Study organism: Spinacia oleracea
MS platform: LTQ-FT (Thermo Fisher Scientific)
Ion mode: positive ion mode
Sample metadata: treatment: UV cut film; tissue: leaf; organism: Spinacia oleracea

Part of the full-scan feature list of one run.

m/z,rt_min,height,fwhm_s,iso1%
1381.983,42.07,9.0e3,9,-
691.005,42.07,9.0e3,9,-
745.503,42.10,2.7e4,257,-
541.615,42.10,8.3e3,38,-
425.254,42.13,1.0e4,63,-
921.360,42.13,9.6e3,20,-
691.048,42.19,1.5e4,7,-
614.266,42.19,1.3e4,10,-
921.384,42.19,9.0e3,12,-
308.001,42.21,1.8e4,16,15
552.836,42.27,1.3e4,16,-
350.117,42.30,2.3e4,32,20
504.310,42.30,1.4e4,11,-
551.854,42.30,1.1e4,80,-
308.001,42.36,1.9e4,11,-
691.008,42.36,1.5e4,11,-
614.230,42.36,1.5e4,14,-
552.808,42.36,1.3e4,9,-
502.557,42.36,9.4e3,9,-
691.021,42.39,1.6e4,22,-
614.242,42.39,1.6e4,18,-
552.819,42.39,1.5e4,14,-
789.737,42.39,1.2e4,27,-
425.248,42.39,1.1e4,23,-
502.565,42.39,1.1e4,13,-
1105.615,42.39,9.2e3,14,-
1382.000,42.39,8.6e3,7,-
378.030,42.39,7.9e3,7,-
460.687,42.42,1.0e4,11,-
394.878,42.42,9.7e3,14,-
308.001,42.51,1.8e4,16,-
614.256,42.51,1.2e4,13,-
394.883,42.51,8.8e3,9,-
783.575,42.54,2.0e4,286,-
691.036,42.54,1.2e4,13,-
614.242,42.60,1.4e4,16,-
236.184,42.69,2.2e4,14,-
789.765,42.69,1.3e4,28,-
614.265,42.72,1.8e4,18,-
552.837,42.72,1.4e4,12,-
